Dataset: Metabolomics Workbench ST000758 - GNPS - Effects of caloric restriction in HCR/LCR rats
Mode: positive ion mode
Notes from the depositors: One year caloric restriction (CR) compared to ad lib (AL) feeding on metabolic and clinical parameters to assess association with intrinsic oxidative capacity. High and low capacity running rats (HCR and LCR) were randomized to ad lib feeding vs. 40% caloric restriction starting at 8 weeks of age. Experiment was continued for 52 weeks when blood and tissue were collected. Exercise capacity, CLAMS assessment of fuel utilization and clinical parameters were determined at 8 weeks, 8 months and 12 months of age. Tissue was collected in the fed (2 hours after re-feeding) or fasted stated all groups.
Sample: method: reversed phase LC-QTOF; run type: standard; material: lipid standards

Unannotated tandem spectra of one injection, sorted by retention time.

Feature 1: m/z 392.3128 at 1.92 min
71.0860 ... 2
94.0253 ... 2
98.9763 ... 2
113.0564 ... 2
149.0229 ... 38
150.0258 ... 20
167.0303 ... 4
168.0366 ... 4
250.1787 ... 5
262.1815 ... 9
271.9432 ... 5
275.1949 ... 2
276.1960 ... 18
279.1603 ... 2
280.1633 ... 2
289.9479 ... 4
374.3059 ... 11
392.3138 ... 100

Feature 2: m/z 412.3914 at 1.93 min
59.0629 ... 77
83.0859 ... 5
88.1150 ... 9
100.1153 ... 13
149.0233 ... 13
228.2020 ... 6
242.2116 ... 7
249.0725 ... 8
274.9359 ... 12
325.2859 ... 16
352.3302 ... 11
354.3358 ... 11
377.2073 ... 6
395.2138 ... 9
395.2392 ... 14
395.2678 ... 8
395.3027 ... 5
412.3904 ... 100

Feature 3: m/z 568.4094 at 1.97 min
104.1074 ... 3
184.0733 ... 12
492.3456 ... 6
510.3564 ... 100
568.4083 ... 12

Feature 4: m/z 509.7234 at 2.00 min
60.0828 ... 2
71.0764 ... 1
86.0992 ... 5
104.1074 ... 19
125.0005 ... 7
166.0614 ... 1
184.0735 ... 100
258.1119 ... 4
327.2922 ... 6
433.2712 ... 6
492.3448 ... 47

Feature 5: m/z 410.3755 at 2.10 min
57.0722 ... 2
59.0631 ... 39
69.0730 ... 1
71.0864 ... 3
113.1326 ... 5
115.0772 ... 5
121.0265 ... 2
133.0874 ... 1
149.0229 ... 84
151.0288 ... 1
167.0346 ... 9
239.1506 ... 2
261.1483 ... 7
279.1593 ... 8
352.3171 ... 2
393.2274 ... 36
393.3220 ... 7
410.3740 ... 100

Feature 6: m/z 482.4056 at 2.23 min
89.0621 ... 9
133.0857 ... 11
177.1108 ... 7
195.1218 ... 3
223.0666 ... 6
225.0611 ... 9
239.1464 ... 4
281.0529 ... 8
282.0508 ... 4
283.0474 ... 16
283.1764 ... 60
299.0757 ... 9
357.0694 ... 5
373.0989 ... 7
447.1111 ... 6
465.1335 ... 9
465.3786 ... 32
482.4044 ... 100

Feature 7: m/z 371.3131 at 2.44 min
59.0661 ... 36
81.0777 ... 9
88.1127 ... 10
129.0527 ... 26
147.0641 ... 9
166.9527 ... 22
194.9571 ... 9
222.9916 ... 11
250.9829 ... 13
266.9908 ... 23
268.2654 ... 100
268.9786 ... 100
336.2968 ... 11
336.3271 ... 11
354.3355 ... 88
354.3662 ... 15
355.0654 ... 40
371.3127 ... 32

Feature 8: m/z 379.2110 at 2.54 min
145.9076 ... 4
149.0227 ... 18
154.9318 ... 14
172.9418 ... 4
198.9597 ... 4
214.9562 ... 100
232.9658 ... 17
256.9664 ... 18
256.9998 ... 12
257.9697 ... 4
258.9469 ... 23
258.9635 ... 12
274.9740 ... 9
275.0049 ... 6
275.0162 ... 4
276.9566 ... 4
276.9731 ... 6
344.3067 ... 6

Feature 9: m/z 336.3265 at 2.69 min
55.0576 ... 2
69.0735 ... 8
81.0735 ... 8
95.0884 ... 9
109.0972 ... 5
123.1174 ... 10
151.1104 ... 6
239.1512 ... 16
275.9763 ... 11
301.1728 ... 8
301.1900 ... 16
319.2615 ... 4
319.2847 ... 38
319.3032 ... 34
336.3226 ... 100

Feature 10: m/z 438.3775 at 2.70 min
89.0612 ... 20
100.1211 ... 3
133.0836 ... 18
133.0983 ... 6
149.0294 ... 8
177.1125 ... 16
195.1216 ... 3
239.1474 ... 100
241.1773 ... 3
256.9667 ... 14
257.9681 ... 5
403.2599 ... 2
415.3064 ... 2
421.2585 ... 7
421.3547 ... 50
438.3745 ... 55

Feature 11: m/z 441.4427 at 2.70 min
88.0782 ... 10
88.1141 ... 67
130.9277 ... 3
172.9398 ... 35
172.9456 ... 13
214.9923 ... 19
232.9696 ... 7
256.9919 ... 4
260.9512 ... 5
381.0298 ... 9
381.2571 ... 34
406.2514 ... 18
424.3537 ... 18
441.4431 ... 100

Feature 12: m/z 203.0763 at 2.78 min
56.9678 ... 5
82.9988 ... 50
101.0084 ... 100
111.0056 ... 7
119.0181 ... 15
143.0179 ... 28
143.0548 ... 45
145.0629 ... 5
146.0789 ... 5
151.0719 ... 5
161.0291 ... 9
161.0640 ... 40
161.0959 ... 20
161.9655 ... 7
169.0526 ... 10
185.0870 ... 9
185.1367 ... 4
186.1270 ... 4

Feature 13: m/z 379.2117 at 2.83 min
98.9802 ... 6
149.0222 ... 18
172.9457 ... 13
214.9540 ... 100
216.9537 ... 5
232.9600 ... 14
232.9858 ... 11
256.9687 ... 23
257.0033 ... 7
258.9434 ... 16
258.9688 ... 18
274.9727 ... 9
275.0070 ... 8
275.0213 ... 11
276.9591 ... 15
318.9996 ... 7
319.0190 ... 11
337.0109 ... 11

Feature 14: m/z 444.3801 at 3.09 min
59.0630 ... 37
172.9377 ... 2
185.1136 ... 3
217.9640 ... 3
235.9758 ... 5
278.9678 ... 2
297.9895 ... 2
309.2150 ... 7
310.2125 ... 22
327.2199 ... 6
328.2265 ... 8
347.3078 ... 4
384.1747 ... 2
384.2521 ... 5
399.2451 ... 6
427.3272 ... 3
427.3564 ... 3
444.3769 ... 100

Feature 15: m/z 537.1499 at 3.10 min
281.0539 ... 14
341.0133 ... 12
355.0574 ... 12
364.2677 ... 4
371.0954 ... 32
372.9485 ... 100
388.8899 ... 12
390.9525 ... 42
414.8648 ... 17
414.9425 ... 26
416.9041 ... 34
416.9330 ... 4
417.1592 ... 17
475.0689 ... 18
476.9442 ... 18

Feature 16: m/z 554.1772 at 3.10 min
207.0292 ... 6
223.0634 ... 24
225.0472 ... 5
266.9972 ... 16
268.9742 ... 2
281.0510 ... 19
285.0066 ... 3
297.0838 ... 7
299.0622 ... 3
315.0876 ... 2
341.0189 ... 5
355.0708 ... 78
371.1014 ... 100
445.1182 ... 3
503.1169 ... 3
519.1360 ... 7
537.1515 ... 8
554.1713 ... 13

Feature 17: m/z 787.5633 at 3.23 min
309.2095 ... 17
327.2199 ... 8
383.2455 ... 8
401.2571 ... 6
443.2671 ... 90
461.2763 ... 5
475.2907 ... 1
635.4893 ... 7
653.4992 ... 9
727.5379 ... 37
787.5580 ... 100

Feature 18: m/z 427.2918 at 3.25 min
139.0221 ... 9
175.0450 ... 100
293.2442 ... 13

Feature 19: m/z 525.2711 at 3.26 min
213.0040 ... 9
351.3186 ... 6
367.2855 ... 2
391.2137 ... 23
465.2523 ... 100
525.2737 ... 49

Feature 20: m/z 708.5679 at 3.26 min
253.2549 ... 18
328.2910 ... 45
329.2087 ... 11
329.2831 ... 11
345.3015 ... 39
346.3066 ... 77
347.3026 ... 100
362.3308 ... 11
363.3254 ... 46
364.2752 ... 53
364.3224 ... 12
364.3390 ... 29
452.1986 ... 21
453.2376 ... 17
470.2359 ... 39
536.4162 ... 94
536.9189 ... 14
708.5684 ... 16

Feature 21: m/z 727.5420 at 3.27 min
309.2096 ... 20
327.2205 ... 18
345.2355 ... 2
365.2299 ... 3
383.1539 ... 2
383.2559 ... 14
383.3401 ... 5
401.2591 ... 25
419.2789 ... 4
475.2995 ... 5
533.1982 ... 2
579.4708 ... 2
607.2817 ... 2
635.4869 ... 24
635.5298 ... 2
653.4988 ... 43
667.5139 ... 12
727.5385 ... 100

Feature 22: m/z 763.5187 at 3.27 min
309.2105 ... 18
327.2228 ... 6
345.2269 ... 2
383.2458 ... 9
401.2595 ... 9
419.2185 ... 5
419.2291 ... 1
419.2384 ... 1
475.2764 ... 1
475.3087 ... 2
635.4735 ... 4
635.4934 ... 8
635.5103 ... 1
653.5048 ... 25
671.5064 ... 2
727.5417 ... 35
763.5176 ... 100

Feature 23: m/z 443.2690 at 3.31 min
130.9316 ... 1
172.9403 ... 1
257.0038 ... 1
275.0057 ... 2
309.2094 ... 88
323.2306 ... 3
326.1792 ... 2
327.2209 ... 36
339.0001 ... 2
339.0201 ... 1
340.9794 ... 1
345.2374 ... 3
357.0187 ... 3
383.2457 ... 18
401.2531 ... 2
401.2731 ... 2
443.2649 ... 100

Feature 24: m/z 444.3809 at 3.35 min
59.0623 ... 35
130.9330 ... 3
154.9348 ... 2
217.9696 ... 2
219.9092 ... 3
255.9420 ... 3
309.2118 ... 13
310.2146 ... 36
315.1871 ... 4
327.2285 ... 11
328.2273 ... 9
329.3037 ... 2
341.9604 ... 4
384.0221 ... 2
384.2392 ... 7
402.2643 ... 2
427.3123 ... 12
444.3809 ... 100

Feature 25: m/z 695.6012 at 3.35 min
351.3087 ... 100
351.3431 ... 2
369.3090 ... 2
369.3185 ... 3
541.2664 ... 3
580.5403 ... 43
635.2331 ... 3
695.5977 ... 22

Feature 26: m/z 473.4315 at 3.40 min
88.0752 ... 5
88.1132 ... 61
256.9661 ... 5
281.0650 ... 3
281.1194 ... 3
309.2109 ... 3
310.8869 ... 5
324.9827 ... 4
343.0583 ... 4
350.9628 ... 12
353.2099 ... 6
369.0450 ... 4
413.1013 ... 5
413.2046 ... 5
413.2664 ... 100
414.2736 ... 10
414.9422 ... 7
456.2653 ... 8

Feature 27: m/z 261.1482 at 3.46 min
98.9758 ... 100
99.9782 ... 26
116.9857 ... 9
140.0022 ... 29
141.0028 ... 20
141.0396 ... 16
158.9947 ... 26
159.0318 ... 15
159.0488 ... 7
159.9982 ... 32
160.0370 ... 14
177.0059 ... 9
200.0258 ... 7
200.0585 ... 8
201.0231 ... 10
201.0628 ... 11
208.1687 ... 8
226.1813 ... 13

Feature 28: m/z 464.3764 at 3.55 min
74.0973 ... 65
88.1106 ... 8
149.0226 ... 20
149.0423 ... 8
151.0400 ... 6
207.0327 ... 13
207.0399 ... 5
223.0576 ... 12
273.1451 ... 11
341.0184 ... 41
343.0170 ... 19
429.0898 ... 37
429.3235 ... 10
429.3805 ... 7
435.3357 ... 24
447.1094 ... 40
447.3395 ... 25
464.3706 ... 100

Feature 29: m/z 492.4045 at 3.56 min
60.0827 ... 2
100.1163 ... 2
102.1280 ... 100
251.0483 ... 8
269.1603 ... 1
307.1078 ... 13
325.2166 ... 3
363.1727 ... 30
419.2330 ... 23
432.2748 ... 2
457.3392 ... 1
475.2940 ... 41
492.4052 ... 37

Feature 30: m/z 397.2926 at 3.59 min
88.1131 ... 17
149.0242 ... 12
150.0269 ... 9
155.0310 ... 14
173.0412 ... 26
216.9511 ... 2
232.9140 ... 2
249.0768 ... 2
256.9637 ... 7
262.1528 ... 3
274.9861 ... 4
285.1675 ... 18
294.9588 ... 2
303.1782 ... 5
337.2881 ... 2
379.2991 ... 3
380.2160 ... 11
397.2954 ... 100

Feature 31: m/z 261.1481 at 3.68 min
98.9755 ... 100
99.9789 ... 20
116.9878 ... 7
140.0019 ... 13
141.0054 ... 12
141.0395 ... 8
158.9956 ... 27
159.0318 ... 15
159.0463 ... 7
159.9992 ... 12
160.0347 ... 5
177.0114 ... 5
178.0135 ... 8
200.0591 ... 5
201.0597 ... 20
219.0528 ... 6
226.1883 ... 6
244.2120 ... 8

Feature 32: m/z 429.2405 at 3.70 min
88.1125 ... 2
177.0065 ... 2
238.9717 ... 1
281.0152 ... 3
306.9635 ... 1
309.0498 ... 5
324.9433 ... 2
327.0687 ... 2
327.1823 ... 1
341.0327 ... 2
342.9890 ... 2
349.1790 ... 3
369.1929 ... 14
383.3254 ... 7
393.2788 ... 6
412.3257 ... 5
416.8563 ... 1
429.2415 ... 100

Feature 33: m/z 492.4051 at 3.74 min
60.0823 ... 3
102.1281 ... 100
175.1107 ... 1
251.0462 ... 9
307.1110 ... 13
325.2236 ... 2
363.1707 ... 29
419.2355 ... 19
429.0926 ... 2
475.2973 ... 39
492.4020 ... 44

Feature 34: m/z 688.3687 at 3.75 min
105.0688 ... 9
129.0532 ... 4
253.1241 ... 4
271.1403 ... 6
285.1757 ... 7
391.1998 ... 4
411.2030 ... 7
431.2091 ... 7
431.2297 ... 20
437.8957 ... 4
483.1852 ... 6
511.2405 ... 6
549.2737 ... 19
551.2852 ... 59
569.5815 ... 5
671.3463 ... 62
671.4489 ... 4
688.3731 ... 100

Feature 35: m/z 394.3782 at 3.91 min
57.0744 ... 3
59.0624 ... 100
71.0870 ... 3
89.0584 ... 3
133.0840 ... 4
149.0233 ... 21
150.0263 ... 20
151.0287 ... 32
151.0955 ... 3
152.0328 ... 10
167.0365 ... 2
169.0459 ... 3
195.1204 ... 21
229.9313 ... 5
282.1706 ... 3
317.2619 ... 2
377.3226 ... 14
394.3831 ... 29

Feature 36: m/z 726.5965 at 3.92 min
113.1303 ... 4
149.0227 ... 43
167.0337 ... 7
261.1433 ... 2
261.1597 ... 1
279.1658 ... 5
335.1322 ... 3
335.2420 ... 2
336.1341 ... 4
336.2260 ... 5
391.2841 ... 100
413.2573 ... 2
726.5862 ... 5

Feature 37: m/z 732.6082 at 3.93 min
155.0313 ... 2
173.0424 ... 4
184.0708 ... 1
285.1648 ... 16
342.3492 ... 3
396.2986 ... 1
397.2945 ... 100
415.3074 ... 27
732.6115 ... 64

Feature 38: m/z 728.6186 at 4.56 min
71.0869 ... 1
113.1326 ... 4
149.0229 ... 35
167.0343 ... 11
261.1488 ... 5
279.1588 ... 12
391.2839 ... 100
728.6154 ... 3

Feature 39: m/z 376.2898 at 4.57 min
88.1122 ... 7
123.0792 ... 8
133.0846 ... 3
256.9653 ... 37
257.9637 ... 4
295.2262 ... 8
316.0036 ... 8
341.2679 ... 13
341.3104 ... 17
359.3164 ... 18
374.2727 ... 100

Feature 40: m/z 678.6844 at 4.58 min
98.1067 ... 2
123.1145 ... 2
135.1198 ... 2
222.2315 ... 3
304.3064 ... 11
305.3047 ... 5
305.3313 ... 2
321.3160 ... 6
322.3162 ... 11
323.3241 ... 8
324.3328 ... 2
338.3416 ... 27
339.3448 ... 88
340.3477 ... 92
340.3840 ... 3
341.0931 ... 17
341.3525 ... 32
678.6813 ... 100

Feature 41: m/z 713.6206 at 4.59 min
323.3164 ... 4
375.0764 ... 6
376.2928 ... 100
394.3032 ... 26
589.2791 ... 3
653.4007 ... 3
713.6141 ... 70

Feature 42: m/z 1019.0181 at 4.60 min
343.3499 ... 4
344.3504 ... 100
680.6865 ... 2
681.6832 ... 87
1019.0184 ... 18

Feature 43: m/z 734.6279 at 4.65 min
155.0312 ... 2
173.0418 ... 6
285.1685 ... 12
303.1766 ... 2
327.0794 ... 2
344.3520 ... 1
396.2949 ... 2
396.3924 ... 1
397.2932 ... 100
397.3991 ... 2
415.3040 ... 29
734.6256 ... 57

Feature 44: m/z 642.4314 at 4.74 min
105.0698 ... 8
111.0455 ... 2
129.0560 ... 2
137.1299 ... 2
239.2374 ... 23
367.2847 ... 3
385.2962 ... 60
487.3401 ... 37
492.3078 ... 5
494.3066 ... 4
505.3518 ... 100
510.3183 ... 2
536.3029 ... 5
554.3126 ... 2
582.2722 ... 2
625.4124 ... 81
625.4587 ... 2
642.4359 ... 95

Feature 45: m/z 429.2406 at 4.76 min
88.1148 ... 5
102.1288 ... 2
369.1959 ... 7
383.3289 ... 7
429.2375 ... 100

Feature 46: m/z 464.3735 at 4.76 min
74.0994 ... 100
148.0620 ... 13
149.0445 ... 22
341.0226 ... 19
343.0102 ... 10
343.0259 ... 10
361.0277 ... 20

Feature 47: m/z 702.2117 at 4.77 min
207.0332 ... 3
223.0638 ... 14
225.0392 ... 4
267.0029 ... 10
281.0525 ... 16
285.0069 ... 4
297.0832 ... 12
299.0598 ... 5
315.0957 ... 3
341.0176 ... 29
355.0700 ... 67
359.0312 ... 5
371.1024 ... 58
429.0891 ... 44
445.1201 ... 40
463.1308 ... 5
667.1752 ... 14
702.2180 ... 100

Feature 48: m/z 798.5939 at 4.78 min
113.1330 ... 3
149.0230 ... 22
167.0359 ... 5
261.1515 ... 4
279.1603 ... 10
391.2847 ... 100
408.3092 ... 2
798.5949 ... 4

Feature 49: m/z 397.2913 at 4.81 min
59.0634 ... 7
149.0235 ... 13
150.0273 ... 5
155.0299 ... 10
173.0423 ... 20
191.0544 ... 3
216.9485 ... 5
250.0818 ... 2
256.9681 ... 8
274.9759 ... 3
276.9356 ... 2
285.1672 ... 19
303.1776 ... 4
337.2078 ... 3
338.3435 ... 7
379.3011 ... 3
380.2207 ... 9
397.2941 ... 100

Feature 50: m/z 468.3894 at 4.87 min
88.1141 ... 5
89.0623 ... 8
127.1121 ... 6
133.0849 ... 22
141.0899 ... 3
177.1152 ... 2
257.9054 ... 2
260.0291 ... 2
283.1751 ... 51
363.9427 ... 7
408.0264 ... 2
408.0948 ... 2
433.3302 ... 2
433.4051 ... 3
451.2210 ... 3
451.3658 ... 24
451.4121 ... 4
468.3844 ... 100

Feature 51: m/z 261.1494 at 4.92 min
98.9753 ... 100
99.9791 ... 23
139.0063 ... 7
140.0032 ... 18
140.9785 ... 10
141.0034 ... 19
158.9956 ... 33
159.0316 ... 11
159.0466 ... 7
159.9722 ... 6
159.9991 ... 25
160.0360 ... 19
177.0038 ... 6
177.0510 ... 7
201.0297 ... 6
201.0545 ... 7
201.0779 ... 8
220.0556 ... 13

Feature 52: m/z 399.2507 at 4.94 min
143.0060 ... 4
149.0232 ... 7
174.0520 ... 4
174.9350 ... 5
190.9443 ... 5
192.9069 ... 4
199.0713 ... 23
256.9628 ... 21
274.9691 ... 4
276.9998 ... 5
287.1104 ... 6
296.2867 ... 4
299.1645 ... 35
338.9646 ... 37
356.9683 ... 4
381.3127 ... 15
382.3774 ... 15
399.2468 ... 100

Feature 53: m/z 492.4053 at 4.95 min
60.0831 ... 3
88.1108 ... 2
102.1278 ... 100
251.0450 ... 11
307.1082 ... 13
325.2126 ... 3
326.9679 ... 1
363.1721 ... 31
419.2358 ... 15
475.2985 ... 42
482.7502 ... 1
492.4042 ... 40

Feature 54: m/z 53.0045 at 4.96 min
53.0057 ... 100
53.0437 ... 4

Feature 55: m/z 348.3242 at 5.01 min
86.0993 ... 6
88.1129 ... 4
98.9827 ... 4
113.0603 ... 9
121.1029 ... 5
154.1216 ... 4
165.1240 ... 6
185.1144 ... 6
277.2192 ... 20
285.2547 ... 4
295.2263 ... 65
313.2433 ... 19
313.2635 ... 4
330.2533 ... 5
330.9960 ... 9
331.2052 ... 4
331.2479 ... 45
348.3272 ... 100

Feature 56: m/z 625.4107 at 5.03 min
105.0703 ... 13
119.0503 ... 4
294.8768 ... 1
373.0193 ... 6
416.9351 ... 2
416.9619 ... 2
519.3273 ... 3
607.3372 ... 3
607.3969 ... 9
625.4064 ... 100

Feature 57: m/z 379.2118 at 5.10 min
149.0237 ... 32
154.9343 ... 8
172.9420 ... 14
196.9432 ... 10
214.9536 ... 100
232.9624 ... 11
232.9975 ... 3
256.9619 ... 22
257.0041 ... 21
257.9758 ... 4
258.9583 ... 16
274.8940 ... 6
274.9790 ... 16
275.0143 ... 12
275.0325 ... 4
276.9682 ... 9
362.2475 ... 7
379.2162 ... 13

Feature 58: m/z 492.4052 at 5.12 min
60.0825 ... 3
88.1130 ... 1
102.1280 ... 100
251.0457 ... 8
307.1047 ... 11
363.1719 ... 21
419.2354 ... 15
432.2512 ... 3
475.1804 ... 2
475.2962 ... 35
492.4005 ... 45

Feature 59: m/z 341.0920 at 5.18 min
91.0538 ... 1
91.0602 ... 1
98.9740 ... 3
130.9348 ... 3
152.0639 ... 2
158.9972 ... 3
160.9985 ... 3
166.0729 ... 3
175.0218 ... 5
192.9804 ... 1
217.2090 ... 3
228.1017 ... 2
229.0374 ... 3
229.0524 ... 2
263.0066 ... 1
265.0626 ... 2
281.1834 ... 2
341.0935 ... 100

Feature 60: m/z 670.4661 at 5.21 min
95.0850 ... 3
119.0874 ... 6
129.0553 ... 2
135.0819 ... 3
239.2340 ... 22
239.2543 ... 3
279.0916 ... 1
280.1017 ... 4
355.0759 ... 13
385.2881 ... 50
481.3636 ... 6
501.3734 ... 7
519.3610 ... 30
519.3832 ... 13
653.4425 ... 100
653.5676 ... 7

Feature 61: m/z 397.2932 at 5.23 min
114.1353 ... 4
149.0222 ... 16
150.0258 ... 9
155.0307 ... 15
173.0408 ... 29
216.9530 ... 8
250.9648 ... 4
256.9638 ... 9
262.1548 ... 6
274.9767 ... 5
285.1699 ... 27
303.1795 ... 7
337.0864 ... 6
337.2913 ... 5
362.2192 ... 4
379.2986 ... 6
380.2110 ... 12
397.2950 ... 100

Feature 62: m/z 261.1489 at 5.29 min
98.9757 ... 100
99.9802 ... 36
116.9875 ... 19
139.0045 ... 6
140.0017 ... 22
141.0047 ... 10
141.0410 ... 18
158.9970 ... 16
159.0323 ... 22
159.9997 ... 20
160.0368 ... 21
177.0069 ... 14
178.0083 ... 16
200.0277 ... 7
201.0292 ... 14
201.0585 ... 13
226.1775 ... 7
244.1859 ... 8

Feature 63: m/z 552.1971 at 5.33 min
207.0311 ... 34
209.0095 ... 8
221.0834 ... 15
223.0622 ... 100
225.0419 ... 22
266.9980 ... 23
281.0503 ... 67
297.0835 ... 16
299.0631 ... 13
313.1119 ... 13
341.0169 ... 30
355.0687 ... 75
359.0320 ... 8
371.1010 ... 82
429.0876 ... 61
445.1186 ... 71
535.1607 ... 10
552.1926 ... 65

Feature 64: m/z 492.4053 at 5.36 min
60.0829 ... 2
88.1132 ... 2
102.1280 ... 100
251.0467 ... 11
307.1092 ... 15
325.2104 ... 2
363.1715 ... 37
419.2318 ... 20
475.2968 ... 40
475.3327 ... 1
492.4026 ... 39

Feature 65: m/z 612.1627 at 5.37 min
207.0330 ... 12
223.0641 ... 31
225.0375 ... 2
225.0454 ... 7
267.0004 ... 8
281.0512 ... 97
297.0828 ... 67
299.0630 ... 31
355.0695 ... 100
356.0766 ... 3
371.0986 ... 8
373.0847 ... 17
400.9784 ... 4
487.0617 ... 9
489.0554 ... 2
505.0846 ... 4
595.1368 ... 27
612.1639 ... 91

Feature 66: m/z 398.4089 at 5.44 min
59.0633 ... 100
102.1292 ... 7
149.0230 ... 9
150.0260 ... 5
151.0256 ... 8
174.0433 ... 12
216.9427 ... 7
283.9437 ... 11
286.1693 ... 24
340.3564 ... 83
381.2925 ... 4
381.3587 ... 13
398.4052 ... 97

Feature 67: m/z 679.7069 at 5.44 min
339.2794 ... 3
340.3571 ... 100
679.7006 ... 25

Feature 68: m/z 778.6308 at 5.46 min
223.0623 ... 3
281.0483 ... 4
301.1448 ... 3
341.0173 ... 4
343.0146 ... 4
355.0729 ... 6
356.0737 ... 4
357.0704 ... 5
371.0988 ... 6
373.1001 ... 8
388.3557 ... 3
413.2650 ... 100
431.0873 ... 6
447.1288 ... 5
503.1175 ... 4
505.1038 ... 5
743.1966 ... 7
778.6330 ... 20

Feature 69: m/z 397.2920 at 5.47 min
59.0653 ... 3
149.0222 ... 35
150.0256 ... 35
155.0321 ... 32
173.0431 ... 54
216.9513 ... 20
256.9646 ... 24
285.1679 ... 43
303.1772 ... 13
319.0526 ... 10
352.3600 ... 56
380.2256 ... 7
397.2911 ... 100

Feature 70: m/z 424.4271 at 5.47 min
59.0629 ... 100
133.0905 ... 19
149.0203 ... 6
149.0381 ... 2
214.9922 ... 2
239.1501 ... 60
366.3800 ... 8
407.3351 ... 42
424.4284 ... 77

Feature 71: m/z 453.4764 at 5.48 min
88.0777 ... 17
88.1128 ... 100
89.0578 ... 4
102.1301 ... 4
133.0844 ... 3
239.1472 ... 11
239.1628 ... 2
240.1591 ... 9
244.9908 ... 3
246.9342 ... 5
313.2087 ... 8
333.1360 ... 4
351.1389 ... 3
393.1909 ... 2
436.3675 ... 2
436.3799 ... 5
453.4702 ... 16

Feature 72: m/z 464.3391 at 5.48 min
71.0894 ... 9
74.0982 ... 22
141.1658 ... 10
149.0231 ... 27
264.2648 ... 15
282.2903 ... 8
289.1796 ... 15
402.3080 ... 5
404.3231 ... 46
422.3261 ... 13
429.1074 ... 13
429.3727 ... 5
431.0817 ... 17
436.3755 ... 7
446.2145 ... 5
447.1138 ... 16
447.3464 ... 100
464.3383 ... 38

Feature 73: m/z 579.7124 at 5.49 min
88.1125 ... 41
189.0480 ... 10
214.2530 ... 5
249.8627 ... 3
253.2507 ... 11
481.8391 ... 8
519.3350 ... 16
561.5118 ... 17
579.7084 ... 100

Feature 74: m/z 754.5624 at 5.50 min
102.1282 ... 43
388.3429 ... 26
388.3615 ... 39
389.3618 ... 44
413.2652 ... 15
414.2671 ... 7
415.2818 ... 7
579.5423 ... 4
754.5529 ... 100
